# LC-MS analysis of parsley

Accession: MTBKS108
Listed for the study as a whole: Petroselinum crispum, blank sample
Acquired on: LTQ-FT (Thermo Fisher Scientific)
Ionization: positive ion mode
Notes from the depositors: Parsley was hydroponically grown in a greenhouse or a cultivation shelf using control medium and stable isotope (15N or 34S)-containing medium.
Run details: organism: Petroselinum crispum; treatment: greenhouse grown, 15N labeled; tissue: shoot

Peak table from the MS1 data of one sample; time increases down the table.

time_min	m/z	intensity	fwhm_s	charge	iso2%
46.99	595.1818	7.8e4	19	1	-
46.99	595.1308	5.0e4	19	-	-
46.99	581.6034	3.5e4	7	-	-
46.99	538.3595	3.3e4	15	1	-
46.99	736.6907	2.7e4	24	-	-
46.99	396.4572	2.5e4	15	3	-
47.02	553.2862	2.5e4	15	1	-
47.05	434.2025	6.9e4	32	-	-
47.05	581.5948	3.7e4	28	-	-
47.05	650.0151	3.4e4	30	-	-
47.05	311.1996	2.5e4	7	-	-
47.05	736.6791	2.4e4	15	-	-
47.08	486.2797	3.2e4	11	-	-
47.08	207.4711	2.9e4	11	-	-
47.08	173.4409	2.8e4	6	3	-
47.11	643.3311	6.4e4	15	1	-
47.11	518.3180	3.4e4	15	-	-
47.14	523.3484	3.9e4	30	1	-
47.14	650.0263	3.4e4	24	-	-
47.14	613.9119	2.8e4	19	-	-
47.14	480.4551	2.5e4	30	-	-
47.14	690.6514	2.5e4	24	-	-
47.18	498.2551	7.8e4	15	1	-
47.18	581.6112	3.8e4	18	-	-
47.18	613.9205	3.3e4	22	-	-
47.18	480.4625	2.7e4	22	-	-
47.18	736.7012	2.5e4	15	-	-
47.21	520.3271	4.5e4	13	-	-
47.21	339.0924	4.2e4	11	-	-
47.21	526.2214	3.8e4	22	-	-
47.21	650.0356	3.4e4	30	-	-
47.21	690.6603	2.6e4	11	-	-
47.21	525.2709	2.6e4	15	1	-
47.21	552.5328	2.6e4	13	-	-
47.21	503.2887	2.6e4	15	1	-
47.24	548.3469	9.4e4	15	-	-
47.24	260.1603	7.9e4	13	-	-
47.24	183.0861	3.1e4	20	-	-
47.24	526.1993	3.0e4	13	-	-
47.24	581.5806	2.9e4	20	-	-
47.27	510.2551	7.7e4	17	1	-
47.27	417.1655	3.5e4	15	1	-
47.27	325.5764	3.0e4	7	-	-
47.27	217.0558	2.8e4	6	3	-
47.27	613.8915	2.5e4	17	-	-
47.30	535.1089	1.1e5	15	1	-
47.30	639.2602	3.1e4	73	-	-
47.33	1245.3175	4.6e4	18	1	26
47.33	492.2446	4.5e4	22	1	-
47.33	1381.2164	2.5e4	9	-	-
47.36	183.0860	2.9e4	26	-	-
47.36	650.0051	2.8e4	11	-	-
47.36	1051.2586	2.6e4	14	1	-
47.40	476.2494	5.6e4	19	1	-
47.40	651.1118	2.6e4	17	-	-
47.43	325.5824	1.1e5	17	2	-
47.43	217.3907	3.8e4	15	-	-
47.43	1215.3072	3.6e4	21	1	25
47.43	477.1397	2.6e4	19	1	-
47.48	667.2552	4.1e4	17	1	-
47.51	436.2181	7.3e4	21	1	-
47.55	183.0864	3.3e4	17	-	-
47.58	479.1189	6.7e4	26	1	-
47.58	593.2813	3.7e4	17	1	-
47.62	697.1620	7.5e4	13	1	9
47.62	525.3638	5.8e4	13	1	-
47.65	451.0874	5.4e4	15	1	-
47.65	997.3194	4.0e4	11	1	16
47.65	823.2663	3.4e4	11	1	-
47.65	468.1140	2.4e4	15	-	-
47.68	342.2304	3.6e4	12	2	-
47.71	907.3580	1.2e5	10	1	14
47.71	425.2351	9.0e4	14	1	-
47.71	476.2889	3.0e4	16	1	-
47.71	377.1493	2.7e4	18	1	27
47.71	906.3610	2.6e4	12	-	-
47.73	649.4011	4.3e4	14	1	-
47.79	216.5562	3.3e4	14	-	-
47.79	183.0860	3.0e4	26	-	-
47.82	399.1652	7.1e4	20	1	-
47.82	865.2203	6.6e4	10	1	12
47.82	216.5559	3.2e4	18	-	-
47.82	581.6315	2.9e4	18	-	-
47.85	737.2304	7.3e4	14	1	15
47.85	828.4640	4.1e4	14	1	-
47.85	433.1053	3.6e4	16	1	-
47.85	833.3461	2.5e4	12	1	-
47.88	282.1702	1.3e5	15	2	-
47.88	282.1740	9.5e4	13	-	-
47.88	592.3732	7.4e4	17	1	-
47.88	636.3813	6.3e4	17	1	-
47.88	681.2707	3.2e4	18	1	36
47.88	567.3423	3.0e4	13	1	-
47.88	569.2971	2.7e4	15	-	-
47.88	613.9256	2.7e4	15	-	-
47.88	736.7138	2.4e4	14	-	-
47.88	1381.2959	2.4e4	14	-	-
47.91	564.3554	5.1e4	13	1	-
47.91	1083.2643	3.5e4	18	1	-
47.91	592.3552	2.9e4	16	-	-
47.91	188.4515	2.6e4	13	-	-
47.91	564.3139	2.6e4	19	-	-
47.91	339.0923	2.6e4	16	-	-
47.94	681.1675	1.1e5	12	1	-
47.94	464.2497	4.9e4	18	1	-
47.94	507.1869	4.1e4	16	1	-
47.94	432.1868	3.9e4	19	1	-
47.94	581.6139	3.4e4	15	-	-
47.94	682.2897	3.0e4	15	-	-
47.97	486.2552	7.2e4	16	1	-
47.97	436.2182	6.7e4	19	1	-
47.97	723.1420	3.7e4	12	1	-
47.97	542.2242	3.7e4	13	1	-
47.97	1215.3083	2.4e4	10	-	-
48.01	521.1298	9.0e4	10	1	-
48.01	1067.3271	3.7e4	10	1	-
48.01	339.0926	3.4e4	8	-	-
48.01	670.1992	2.8e4	10	-	-
48.01	492.2447	2.7e4	16	-	-
48.04	162.7912	4.8e4	8	-	-
48.04	130.2340	2.5e4	8	-	-
48.08	462.2341	4.4e4	12	1	-
48.08	433.7880	3.1e4	10	3	-
48.11	130.2340	5.7e4	7	-	-
48.11	690.6795	3.8e4	15	-	-
48.11	1105.0663	3.0e4	15	-	-
48.11	736.7228	3.0e4	15	-	-
48.11	650.6568	2.5e4	12	-	-
48.14	163.0417	3.1e4	9	-	-
48.14	653.1812	2.5e4	5	-	-
48.17	162.7910	1.2e5	7	-	-
48.20	650.0666	6.6e4	16	1	-
48.20	581.6406	6.1e4	21	-	-
48.20	526.2464	5.4e4	9	-	-
48.20	661.2527	4.7e4	8	-	-
48.20	641.3580	4.1e4	16	1	-
48.20	480.4784	4.1e4	13	-	-
48.20	641.3403	3.6e4	14	-	-
48.20	650.9670	2.5e4	21	3	-
48.20	539.6021	2.4e4	22	-	-
48.23	646.2249	1.0e5	16	1	-
48.23	656.1588	1.0e5	17	1	-
48.23	641.3933	9.8e4	7	-	-
48.23	661.2162	9.8e4	10	-	-
48.23	641.4105	8.5e4	7	-	-
48.23	651.2032	6.8e4	24	1	-
48.23	581.6105	6.4e4	7	-	-
48.23	650.0338	6.3e4	8	1	-
48.23	526.2211	6.2e4	12	-	-
48.23	651.2135	6.0e4	22	1	-
48.23	648.0262	5.7e4	22	-	-
48.23	325.5678	5.6e4	19	2	-
48.23	651.2238	5.2e4	24	1	-
48.23	651.2391	4.7e4	19	1	-
48.23	480.4637	3.7e4	8	-	-
48.23	325.8333	3.7e4	17	-	-
48.23	651.2494	3.7e4	22	1	-
48.23	651.2596	3.5e4	22	-	-
48.23	552.5299	3.4e4	9	-	-
48.23	651.0629	3.4e4	24	-	-
48.23	657.1735	3.3e4	17	-	-
48.23	130.4349	3.1e4	8	-	-
48.23	651.2750	3.0e4	19	1	-
48.23	651.0521	2.9e4	24	2	-
48.23	442.0274	2.6e4	16	-	-
48.23	651.0191	2.5e4	21	3	-
48.23	651.0400	2.4e4	24	3	-
48.25	130.2341	1.1e5	17	-	-
48.25	162.7924	9.8e4	24	-	-
48.25	581.6166	8.4e4	12	-	-
48.25	641.3740	8.0e4	9	-	-
48.25	526.2288	7.9e4	10	-	-
48.25	661.2369	7.6e4	9	-	-
48.25	654.3122	6.3e4	21	-	-
48.25	690.6649	5.9e4	10	-	-
48.25	163.0424	5.7e4	22	-	-
48.25	661.2567	5.6e4	7	-	-
48.25	480.4699	5.5e4	9	-	-
48.25	641.3845	5.1e4	10	-	-
48.25	552.5370	4.9e4	15	-	-
48.25	641.3537	4.9e4	14	-	-
48.25	661.2242	4.7e4	10	-	-
48.25	650.1531	3.7e4	15	-	-
48.25	442.0343	3.6e4	18	-	-
48.25	647.2197	3.6e4	15	-	-
48.25	409.2912	3.5e4	12	-	-
48.25	690.7010	2.7e4	32	-	-
48.28	325.5734	1.1e5	21	2	-
48.28	651.3467	2.4e4	21	1	-
48.32	163.0433	5.0e4	12	-	-
48.32	552.5487	4.4e4	25	-	-
48.32	656.1777	4.1e4	15	-	-
48.32	646.2075	4.0e4	17	-	-
48.32	652.1876	3.9e4	26	-	-
48.32	872.4927	3.0e4	12	-	-
48.32	271.0604	3.0e4	19	-	-
48.32	651.2958	2.7e4	26	1	-
48.35	581.6325	9.1e4	10	-	-
48.35	650.0581	8.3e4	12	1	14
48.35	526.2402	8.3e4	10	-	-
